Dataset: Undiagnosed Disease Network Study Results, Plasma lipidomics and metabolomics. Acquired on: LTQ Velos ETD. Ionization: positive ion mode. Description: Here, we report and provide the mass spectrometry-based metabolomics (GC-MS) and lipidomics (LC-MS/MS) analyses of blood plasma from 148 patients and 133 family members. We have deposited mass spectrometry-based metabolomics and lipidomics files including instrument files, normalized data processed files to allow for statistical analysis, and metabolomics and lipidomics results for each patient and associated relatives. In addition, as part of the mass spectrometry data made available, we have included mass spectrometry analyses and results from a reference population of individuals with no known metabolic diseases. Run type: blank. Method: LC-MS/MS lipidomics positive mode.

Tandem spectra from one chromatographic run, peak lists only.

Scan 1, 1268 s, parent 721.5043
strong (>30%): 661.5550 636.3921 183.9625
medium (5-30%): 704.5396 703.7069 685.4500 679.1050 663.6990 662.7668 659.9351 639.2123 637.3613 612.6003 594.8358 585.0359 273.2932 184.9548 165.9495

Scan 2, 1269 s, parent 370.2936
strong (>30%): 154.0886 123.0487
medium (5-30%): 352.2626 339.3499 310.3085 259.2917 243.2021 217.2057 203.2541 199.2144 189.1528 149.1018 134.9747 98.1231 81.0941
weak (<5%): 285.1504 247.3121 176.1194

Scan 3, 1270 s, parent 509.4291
strong (>30%): 356.2242 154.0653
medium (5-30%): 479.3522 478.3394 357.3303
weak (<5%): 492.5347 491.3781 449.3281 122.9845

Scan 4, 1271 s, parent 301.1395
strong (>30%): 283.3253 255.2645 245.0801 241.1935 222.8990 215.0509 205.0820 175.0945 165.0654 162.0580 150.8273
medium (5-30%): 258.2131 170.9555 160.9879 148.1674 121.1109 111.0682 106.0404

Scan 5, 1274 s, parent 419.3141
strong (>30%): 293.0663 274.9973 148.9139 127.0064
medium (5-30%): 85.0571 71.0799
weak (<5%): 401.3003 166.9850

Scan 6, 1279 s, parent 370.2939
strong (>30%): 154.1886 122.9991
medium (5-30%): 352.2902 339.2817 288.2595 244.2922 243.2331 217.1816 199.1430 189.2328 175.1653 98.1298 81.0204
weak (<5%): 287.1524 286.1042 204.2042 161.1048 121.0096

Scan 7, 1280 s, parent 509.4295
strong (>30%): 356.1988 154.0070
medium (5-30%): 491.1662 478.3068 357.1411
weak (<5%): 479.3716 449.2315

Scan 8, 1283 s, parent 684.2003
strong (>30%): 429.0880 359.0278 355.0692 341.0172 221.0840
medium (5-30%): 475.0027 400.9838 299.0610 285.0093 281.0507 266.9985 239.0947 225.0425 223.0634 207.0320 149.0446 147.0654
weak (<5%): 415.0357

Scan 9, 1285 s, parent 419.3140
strong (>30%): 293.1000 275.0460 149.0029 127.0173
medium (5-30%): 85.0762 71.0453

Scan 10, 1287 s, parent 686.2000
strong (>30%): 431.0855 361.0255 359.0278 357.0670 355.0687 343.0148 342.0173 341.0171 221.0840 149.0445
medium (5-30%): 429.0877 402.9813 356.0693 281.0504 225.0426 223.0787 207.0320 147.0653

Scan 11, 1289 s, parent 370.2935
strong (>30%): 154.1923 123.0186
medium (5-30%): 352.1102 339.3795 258.2181 257.2465 229.2456 199.1443 160.9676 147.1286
weak (<5%): 353.1797 328.2567 288.2287 274.2993 247.2610 244.2731 243.2278 149.1316

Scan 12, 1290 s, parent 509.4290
strong (>30%): 356.2973
medium (5-30%): 491.5355 478.4019 154.0385
weak (<5%): 490.8056 479.5438 449.3856 424.2199 357.4269 123.0142

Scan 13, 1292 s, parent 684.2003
strong (>30%): 429.0878 359.0275 355.0688 341.0169 221.0838
medium (5-30%): 475.0022 400.9834 299.0610 285.0090 281.0503 266.9985 239.0944 225.0422 223.0629 207.0319 149.0444 147.0651
weak (<5%): 418.9952

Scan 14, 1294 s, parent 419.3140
strong (>30%): 293.2047 275.1877 148.9908 127.0629 85.0660
medium (5-30%): 71.0971
weak (<5%): 275.8604 272.7233 166.9158

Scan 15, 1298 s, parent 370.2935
strong (>30%): 370.2967 199.1133 154.1254 123.0351
medium (5-30%): 339.1806 244.1873 243.2975 217.1778 147.1222 98.0629
weak (<5%): 285.1263 230.2000 228.9861 215.1489 203.1660 190.2042 161.0518 109.0833

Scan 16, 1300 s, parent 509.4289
strong (>30%): 478.3479 356.2758 154.0604
medium (5-30%): 357.2274
weak (<5%): 492.3232 491.3401 479.3945 451.4125 449.3302 123.0993

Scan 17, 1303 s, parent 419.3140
strong (>30%): 293.2412 275.1378 148.9525 127.0344 85.0471
medium (5-30%): 71.0769
weak (<5%): 272.8738

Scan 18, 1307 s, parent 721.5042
strong (>30%): 704.3234 703.3397 685.4766 663.5872 636.4288
medium (5-30%): 712.9132 676.7014 661.6078 660.4921 637.1675 603.6141 595.5095 588.6494 578.2420 499.1924 443.3194 441.4103 237.2613

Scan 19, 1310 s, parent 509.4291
strong (>30%): 356.2722 154.0597
medium (5-30%): 491.2462 478.3701 357.2526
weak (<5%): 492.3518 479.3431 449.2020 424.7801 123.0477

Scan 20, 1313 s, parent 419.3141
strong (>30%): 293.1297 275.1583 148.9485 127.0386
medium (5-30%): 85.0304
weak (<5%): 419.3106 401.2271 167.0033

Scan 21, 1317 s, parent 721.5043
strong (>30%): 703.7808 702.9171 685.3491 636.5491
medium (5-30%): 704.4979 699.0039 663.4539 662.5771 661.3831 658.1058 655.5464 643.9418 620.7805 605.2335 601.3351 580.5266 381.3445 227.2577

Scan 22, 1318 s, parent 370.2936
strong (>30%): 154.0443 123.0714
medium (5-30%): 353.2798 352.2761 339.1684 287.2312 247.2603 243.1631 233.1494 217.2489 199.2187 161.0768 149.1753 147.0634 121.0271 98.1069 95.0804 81.0986

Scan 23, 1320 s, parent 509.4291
strong (>30%): 356.2049
medium (5-30%): 478.3918 357.2888 154.0358
weak (<5%): 492.3572 491.4274 479.2498 449.2598 122.9982

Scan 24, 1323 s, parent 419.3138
strong (>30%): 293.0634 275.0090 148.9173 127.0078
medium (5-30%): 85.0940 71.0781

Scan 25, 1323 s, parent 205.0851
strong (>30%): 205.0868 104.0702
medium (5-30%): 141.9729 134.0853 124.1585 103.1062

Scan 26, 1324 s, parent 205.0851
strong (>30%): 163.9354 148.8945
medium (5-30%): 188.0588 144.9941 141.0331 104.9680 104.0405
weak (<5%): 187.1152 176.1792 163.0348

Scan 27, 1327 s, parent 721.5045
strong (>30%): 704.5259 703.6744 703.0255 685.4315 664.1045 662.8038 636.3809 580.5333 443.3956
medium (5-30%): 712.5485 696.1315 686.1807 663.4908 661.6802 604.5315 563.3010 509.6093 441.3008

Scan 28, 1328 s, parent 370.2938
strong (>30%): 154.0335 123.0201
medium (5-30%): 352.3020 339.3204 324.3633 258.2916 244.2986 243.2394 234.1352 233.2386 217.1620 199.0663 149.1198 135.1049 98.0677
weak (<5%): 288.1819 274.3233 203.1809

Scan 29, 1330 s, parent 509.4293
strong (>30%): 509.4242 356.3229
medium (5-30%): 478.3367 154.0627
weak (<5%): 492.4708 491.5218 490.7364 479.3684 451.1701 449.3091 393.4457 357.3076 248.2122 123.0408

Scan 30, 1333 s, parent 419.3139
strong (>30%): 293.1340 275.1995 148.9622 127.0454 85.0824
weak (<5%): 167.0533

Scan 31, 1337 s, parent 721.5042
strong (>30%): 704.4531 703.4879 702.6827 685.3331 676.6301 663.4488 661.3895 636.2287 617.3925 578.4888
medium (5-30%): 675.6243 674.6017 658.4836 585.5778 575.6044 442.1223 441.2778 365.2119

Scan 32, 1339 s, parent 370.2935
strong (>30%): 370.2963 154.0671 123.0208
medium (5-30%): 339.2332 313.3802 287.3589 243.2422 199.1259 161.1170 147.0613 97.9792 81.0688
weak (<5%): 352.0612 273.2759 244.2055 217.2123 190.2354 135.1703

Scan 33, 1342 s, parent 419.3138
strong (>30%): 293.1327 275.0334 148.9483 126.9944
medium (5-30%): 85.0644 71.0511
weak (<5%): 401.3784

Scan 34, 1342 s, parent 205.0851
strong (>30%): 205.0852
medium (5-30%): 105.0737 104.0698

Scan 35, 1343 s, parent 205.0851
strong (>30%): 163.9641 149.0363
medium (5-30%): 188.1549 109.0620 105.0683 103.9931
weak (<5%): 181.9994 163.0610 101.0662

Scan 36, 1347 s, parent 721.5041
strong (>30%): 704.4866 703.6574 702.6301 685.5594 663.5240 636.1843
medium (5-30%): 676.4536 675.3583 666.4033 661.5977 605.9182 605.1846 593.9698 577.4882 553.3529 537.4769 465.3268 443.3184

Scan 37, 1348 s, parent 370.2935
strong (>30%): 370.2935 123.0354
medium (5-30%): 339.3445 311.1818 287.2922 244.2103 243.1683 199.1843 154.1408 149.1846 98.1049 81.0577
weak (<5%): 310.2245 247.3129 190.1350 179.1923 175.9691 161.1020

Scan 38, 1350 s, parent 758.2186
strong (>30%): 415.0357 359.0278 355.0690 341.0172 299.0609 281.0506 221.0840 149.0446
medium (5-30%): 475.0027 429.0880 344.9756 326.9652 285.0090 266.9984 239.0946 225.0425 207.0321 147.0654

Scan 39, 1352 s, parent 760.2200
strong (>30%): 417.0332 355.0686 343.0144 341.0169 299.0607 283.0476 282.0508 281.0505 221.0840 149.0444 147.0652
medium (5-30%): 415.0349 361.0254 359.0276 357.0669 342.0174 301.0580 225.0424

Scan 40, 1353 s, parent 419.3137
strong (>30%): 293.0764 275.0229 148.9372 126.9930
medium (5-30%): 85.0604
weak (<5%): 401.3226 272.9830 166.9036

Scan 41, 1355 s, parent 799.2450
strong (>30%): 781.5950 547.2451 183.9640
medium (5-30%): 782.6372 780.5224 766.5487 765.6470 764.8127 763.5213 741.3132 740.4828 739.4223 738.2959 714.7244 703.2125 563.2561 351.3662 294.9590

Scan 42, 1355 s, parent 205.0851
strong (>30%): 205.0863 104.0697
medium (5-30%): 186.9242 186.1880 162.0824 130.9818 105.0737

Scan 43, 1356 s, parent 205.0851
strong (>30%): 149.0151
medium (5-30%): 187.1572 163.9714 145.0161 104.0885
weak (<5%): 188.1524 163.0570 135.0128

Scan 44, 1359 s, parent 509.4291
strong (>30%): 356.1863
medium (5-30%): 491.4789 478.2783 449.1936 154.0409
weak (<5%): 490.4810 479.4330 451.3108 423.8472 357.2070 248.1573 123.0431

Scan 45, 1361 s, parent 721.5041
strong (>30%): 704.3737 703.4360 685.3582
medium (5-30%): 677.5149 675.5710 674.4033 663.4464 661.1401 637.0677 636.3544 594.3931 528.4028 469.3298 465.3763 443.2611 442.0730 397.3023 283.2514

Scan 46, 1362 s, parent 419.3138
strong (>30%): 293.1071 275.0630 149.0519 127.0241
medium (5-30%): 85.0788 71.1009
weak (<5%): 401.3492

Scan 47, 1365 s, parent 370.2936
strong (>30%): 199.1227 154.0020 122.9645
medium (5-30%): 353.0159 352.2235 339.1949 310.0743 288.2787 259.1841 258.2154 244.2568 243.1881 217.1600 161.1272 135.0729 109.0186 97.9700 81.1003

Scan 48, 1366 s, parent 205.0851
strong (>30%): 163.9358 148.9402
medium (5-30%): 187.1216 145.0225 144.0584 105.0783 104.0166
weak (<5%): 175.1707 163.0551

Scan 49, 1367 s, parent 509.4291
strong (>30%): 356.2327
medium (5-30%): 491.3525 478.3256 357.3758 154.0628
weak (<5%): 490.5021 479.2763 451.3773 449.2640 248.0622

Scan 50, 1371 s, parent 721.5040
strong (>30%): 703.5294 685.4882 663.3357 662.4214 661.1006 636.4219 465.2704
medium (5-30%): 702.4733 686.5414 677.7141 616.8158 601.3024 585.0015 578.4673 537.5264 451.3187 441.3212 302.2243

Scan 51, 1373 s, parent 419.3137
strong (>30%): 293.0952 275.0103 148.9100 127.0077
medium (5-30%): 85.0519 71.0800

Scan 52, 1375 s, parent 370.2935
strong (>30%): 154.0336 123.1441
medium (5-30%): 352.3117 339.3311 311.3629 287.2525 286.3004 285.2563 247.2116 243.2840 203.1461 199.1612 147.1014 135.1339 98.1183 95.0903
weak (<5%): 353.2096 149.1818

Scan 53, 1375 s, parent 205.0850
strong (>30%): 205.0856 104.0701

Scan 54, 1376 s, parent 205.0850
strong (>30%): 163.8752 149.0334
medium (5-30%): 188.0604 159.1749 145.0930 105.1155 104.1238
weak (<5%): 161.9355

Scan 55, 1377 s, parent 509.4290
strong (>30%): 356.2193
medium (5-30%): 491.2591 478.3065 449.2119 357.2017 248.1068 154.0763
weak (<5%): 479.3949 450.3528 423.9535 423.1893 154.9820 123.0398

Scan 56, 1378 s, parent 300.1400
strong (>30%): 283.2014 282.1455 258.0519 244.2175 242.1109 107.9655 106.1289
medium (5-30%): 265.1786 261.9625 241.1207 239.8666 214.8409 203.1306 182.2341 178.9758 141.1383 81.0400

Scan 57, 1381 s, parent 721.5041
strong (>30%): 703.7206 702.6086 685.4288 663.7780 661.2054 636.3592
medium (5-30%): 704.5106 677.4091 662.8315 661.8864 640.4744 633.5985 604.3089 594.3893 588.3376 523.6728 449.5201 379.2153

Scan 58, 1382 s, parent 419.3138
strong (>30%): 275.0561 148.9336 127.0160
medium (5-30%): 293.1393 85.0766

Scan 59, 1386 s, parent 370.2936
strong (>30%): 154.0664 123.0341
medium (5-30%): 352.3651 310.1402 285.9667 259.2917 258.2923 257.2081 248.2500 244.2376 243.1976 234.1844 217.2147 199.0966 161.0628 147.1003 135.0485 98.0856

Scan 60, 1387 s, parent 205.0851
strong (>30%): 205.0871 104.0704
medium (5-30%): 179.9274 137.9891 111.0370 104.0967 100.1190 99.8983 96.9756

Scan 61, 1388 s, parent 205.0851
strong (>30%): 148.9109
medium (5-30%): 163.8082 144.9770 105.1378 104.0380
weak (<5%): 187.1747 168.8462 159.1757 150.0350

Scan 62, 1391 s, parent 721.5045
strong (>30%): 703.6412 702.8719 685.5049 661.6528 636.3182 595.2880
medium (5-30%): 704.3392 678.3702 663.0309 660.6750 603.0920 601.5464 580.2799 575.6480 548.5074 537.6157 483.4442 437.1046

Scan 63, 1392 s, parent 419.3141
strong (>30%): 293.1733 275.0441 148.9879 127.0638
medium (5-30%): 85.0903

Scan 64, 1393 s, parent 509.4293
strong (>30%): 356.2626
medium (5-30%): 491.0806 478.4571 357.2407 154.1456
weak (<5%): 491.7762 479.4661 451.2694 449.2614 424.9525 248.2733 123.1105

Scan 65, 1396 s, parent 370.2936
strong (>30%): 154.1276 122.9971
medium (5-30%): 353.1413 339.1485 312.9872 287.2979 285.3350 273.3063 257.2890 243.1963 217.0365 215.2531 203.1491 199.1320 161.1010 98.1017 95.0435 81.0369

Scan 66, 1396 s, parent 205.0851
strong (>30%): 205.0872 105.0732 104.0702
medium (5-30%): 190.8820 164.9734 163.9696 102.9504

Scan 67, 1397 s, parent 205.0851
strong (>30%): 163.9938 148.9551
medium (5-30%): 177.1503 146.9261 144.8671 108.9914 105.0574 104.0281
weak (<5%): 134.9052 121.1105 113.1313 111.1211

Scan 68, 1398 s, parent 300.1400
strong (>30%): 283.2126 282.2267 271.1011 232.2344 222.0399 166.0682
medium (5-30%): 254.2587 241.1026 240.3003 230.9476 199.0837 124.1174 106.0277 95.0917

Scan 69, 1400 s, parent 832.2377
strong (>30%): 355.0692 341.0172 281.0507 221.0840
medium (5-30%): 429.0886 415.0357 400.9838 359.0278 344.9755 326.9650 299.0610 285.0093 266.9985 239.0949 225.0425 207.0320 149.0446 147.0654

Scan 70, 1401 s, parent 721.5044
strong (>30%): 703.6376 702.7509 685.6257 663.7684 661.6884 636.9714 636.2706 581.7676 397.2695
medium (5-30%): 679.6282 677.8592 674.5203 660.2881 626.4467 589.5255 534.7040 483.1803 443.2909

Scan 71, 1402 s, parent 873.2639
strong (>30%): 855.7460 854.7791 838.3814 837.4257 826.5120 815.1794 813.6718 812.8735 788.1931
medium (5-30%): 843.4391 824.3817 815.8813 791.6381 758.6527 754.9758 601.3999 573.2630 409.3600

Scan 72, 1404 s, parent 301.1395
strong (>30%): 283.1278 245.0450 241.0147 240.1524
medium (5-30%): 260.0862 242.9709 242.0979 239.2128 223.0872 221.8765 218.9332 209.1371 199.0968 186.0872 173.0659 129.0408 111.0147 88.1066

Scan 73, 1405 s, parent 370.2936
strong (>30%): 154.0752 123.0384
medium (5-30%): 339.2953 311.2877 287.3419 273.3115 257.1795 244.2208 243.2559 219.1900 218.2284 217.1455 216.1753 203.2401 199.0752 175.0542 137.0658 135.0871

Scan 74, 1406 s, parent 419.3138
strong (>30%): 293.0863 275.0884 148.9147 126.9771
medium (5-30%): 85.0773
weak (<5%): 333.9341 167.0470
